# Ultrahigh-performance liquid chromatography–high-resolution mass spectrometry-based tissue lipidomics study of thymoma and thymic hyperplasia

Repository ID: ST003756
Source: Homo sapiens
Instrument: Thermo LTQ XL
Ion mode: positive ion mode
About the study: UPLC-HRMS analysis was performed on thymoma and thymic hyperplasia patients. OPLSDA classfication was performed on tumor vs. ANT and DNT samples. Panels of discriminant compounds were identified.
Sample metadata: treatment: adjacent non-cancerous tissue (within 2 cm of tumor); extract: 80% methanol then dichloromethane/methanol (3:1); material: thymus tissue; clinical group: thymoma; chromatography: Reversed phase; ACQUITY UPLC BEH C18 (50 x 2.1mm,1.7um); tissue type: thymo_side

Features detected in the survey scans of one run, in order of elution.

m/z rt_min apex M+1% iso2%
793.673 14.47 1.2e4 - -
960.730 14.47 8.2e3 - -
608.597 14.49 1.3e4 - -
599.579 14.49 8.2e3 - -
823.664 14.50 2.4e4 57 17
946.768 14.50 1.7e4 67 -
815.716 14.50 1.7e4 - -
871.646 14.50 1.7e4 52 -
778.655 14.50 1.3e4 56 -
199.981 14.50 1.2e4 - -
740.639 14.50 8.6e3 - -
789.673 14.52 5.7e4 - -
752.639 14.52 1.7e4 - -
833.708 14.52 1.6e4 - -
785.672 14.52 8.0e3 - -
911.748 14.52 7.8e3 - -
909.714 14.54 4.2e4 65 18
766.655 14.54 3.0e4 48 -
801.658 14.54 1.6e4 - -
802.664 14.54 1.5e4 - -
679.671 14.54 1.4e4 47 -
656.594 14.54 1.2e4 - -
803.711 14.54 1.0e4 - -
802.723 14.54 9.7e3 - -
822.679 14.54 8.7e3 - -
777.656 14.54 8.2e3 - -
429.420 14.54 7.2e3 - -
384.336 14.55 2.3e4 - -
955.777 14.55 1.3e4 - -
953.762 14.55 1.1e4 - -
754.618 14.55 1.0e4 - -
878.699 14.57 8.0e4 52 -
681.483 14.57 4.2e4 - -
198.109 14.57 1.9e4 - -
781.637 14.57 1.6e4 - -
765.642 14.57 1.1e4 - -
831.693 14.57 9.1e3 - -
616.602 14.57 8.7e3 - -
934.795 14.57 8.6e3 - -
852.682 14.58 3.9e4 52 -
818.588 14.58 2.3e4 - -
614.570 14.58 1.7e4 50 -
904.713 14.58 1.6e4 - -
925.689 14.58 1.3e4 72 -
242.175 14.58 9.8e3 - -
792.670 14.60 2.4e4 - -
908.731 14.60 2.0e4 - -
198.110 14.60 1.7e4 - -
952.758 14.60 1.2e4 - -
848.695 14.60 8.6e3 - -
935.730 14.61 3.3e4 59 -
666.602 14.61 2.4e4 32 -
834.635 14.61 2.1e4 60 -
738.623 14.61 1.1e4 - -
624.628 14.61 7.6e3 - -
236.113 14.61 7.2e3 - -
708.511 14.63 4.4e4 - -
959.809 14.63 2.5e4 33 -
668.618 14.63 1.2e4 - -
384.324 14.63 1.1e4 - -
661.516 14.63 1.1e4 - -
682.486 14.63 1.0e4 - -
384.376 14.63 9.9e3 - -
522.596 14.63 9.6e3 - -
905.715 14.63 8.2e3 - -
677.691 14.65 2.5e4 55 -
645.541 14.65 1.8e4 38 -
522.559 14.65 8.9e3 - -
850.712 14.65 8.0e3 - -
758.605 14.66 7.0e4 47 11
854.699 14.66 5.4e4 49 18
808.620 14.66 2.6e4 60 -
663.452 14.66 1.8e4 - -
1015.972 14.66 9.4e3 66 -
339.334 14.66 7.8e3 - -
1136.801 14.68 2.1e4 109 27
580.601 14.68 1.3e4 42 -
654.614 14.68 9.7e3 - -
311.014 14.69 5.9e4 - -
709.514 14.69 2.1e4 36 -
798.680 14.69 1.6e4 - -
619.526 14.69 9.4e3 - -
978.775 14.69 7.2e3 - -
628.600 14.71 4.2e4 32 -
664.456 14.71 8.6e3 - -
385.339 14.71 8.1e3 - -
635.642 14.71 8.0e3 - -
989.956 14.72 4.4e4 63 24
780.634 14.72 2.5e4 - -
828.683 14.72 2.3e4 48 28
1011.938 14.72 1.3e4 71 -
876.727 14.72 1.2e4 - -
1046.791 14.72 9.0e3 76 -
810.637 14.74 3.0e4 49 -
952.707 14.74 1.2e4 - -
223.149 14.74 1.1e4 - -
804.704 14.74 1.0e4 - -
918.739 14.74 1.0e4 - -
429.392 14.74 8.2e3 - -
933.713 14.76 2.1e4 - -
907.698 14.76 1.6e4 66 -
956.789 14.77 3.9e4 63 -
934.716 14.77 2.0e4 - -
951.703 14.79 1.6e4 - -
860.636 14.79 1.2e4 44 -
818.661 14.79 1.0e4 67 60
902.744 14.80 8.1e4 53 -
784.620 14.80 2.5e4 45 -
974.748 14.82 3.2e4 62 28
384.358 14.82 2.4e4 - -
815.795 14.82 1.2e4 - -
199.980 14.82 1.2e4 - -
628.551 14.82 8.0e3 - -
1019.642 14.82 7.7e3 - -
900.654 14.82 7.5e3 - -
816.755 14.83 2.4e4 - -
844.677 14.83 2.4e4 54 23
816.637 14.83 1.9e4 - -
894.692 14.83 1.7e4 64 -
949.688 14.83 1.4e4 76 -
816.765 14.83 1.4e4 - -
722.647 14.83 1.1e4 - -
880.714 14.83 9.3e3 62 -
799.909 14.83 7.9e3 - -
885.662 14.85 5.1e4 47 -
198.109 14.85 2.2e4 - -
203.928 14.85 1.9e4 - -
853.655 14.85 1.8e4 49 -
923.671 14.85 8.4e3 - -
816.809 14.85 8.4e3 - -
764.639 14.86 2.0e4 - -
899.651 14.86 1.1e4 - -
953.649 14.86 1.1e4 47 -
828.179 14.86 9.7e3 - -
674.642 14.86 9.2e3 - -
204.179 14.86 8.9e3 - -
815.906 14.86 7.6e3 - -
966.264 14.86 7.4e3 - -
844.725 14.86 7.3e3 - -
708.613 14.88 5.8e4 40 -
682.597 14.88 4.2e4 45 -
721.644 14.88 2.3e4 - -
656.581 14.88 1.8e4 43 -
199.981 14.88 1.7e4 - -
815.808 14.88 1.6e4 51 -
815.610 14.88 1.6e4 55 -
251.144 14.88 1.4e4 - -
896.712 14.88 7.8e3 - -
710.630 14.88 7.3e3 - -
693.686 14.89 4.6e4 42 -
734.629 14.89 2.1e4 39 -
1053.950 14.89 2.0e4 87 37
954.774 14.89 2.0e4 - -
1032.969 14.89 1.9e4 32 -
1031.967 14.89 1.9e4 - -
920.753 14.89 1.8e4 - -
686.584 14.89 1.4e4 51 -
922.770 14.89 1.2e4 74 -
736.645 14.89 1.1e4 - -
950.801 14.89 1.0e4 - -
630.617 14.91 3.5e4 50 -
948.785 14.91 1.8e4 - -
338.329 14.91 1.2e4 - -
427.327 14.91 1.1e4 - -
429.453 14.91 1.0e4 - -
772.273 14.91 9.6e3 - -
832.700 14.91 9.3e3 - -
773.273 14.91 9.1e3 - -
774.274 14.91 7.5e3 - -
781.675 14.91 7.2e3 - -
884.732 14.94 3.0e4 - -
816.742 14.94 1.9e4 - -
205.075 14.94 1.8e4 - -
880.760 14.94 1.6e4 85 -
828.646 14.94 1.5e4 53 -
858.716 14.94 1.5e4 66 -
980.790 14.94 9.7e3 91 -
760.644 14.94 9.7e3 - -
873.640 14.94 8.7e3 - -
168.123 14.94 7.7e3 - -
599.580 14.94 7.5e3 - -
739.626 14.94 7.2e3 - -
870.692 14.96 2.9e4 49 21
860.733 14.96 2.7e4 - -
384.337 14.96 2.5e4 29 -
912.735 14.96 2.2e4 - -
482.953 14.96 2.0e4 51 -
927.705 14.96 1.2e4 57 -
218.139 14.96 1.2e4 - -
852.645 14.96 9.8e3 - -
916.705 14.96 9.6e3 - -
877.729 14.96 8.5e3 - -
802.632 14.97 3.6e4 56 -
937.745 14.99 2.9e4 - -
815.664 14.99 2.5e4 - -
885.736 14.99 2.2e4 - -
906.257 14.99 1.6e4 74 77
815.778 14.99 9.1e3 - -
946.785 14.99 8.7e3 - -
813.713 14.99 8.2e3 - -
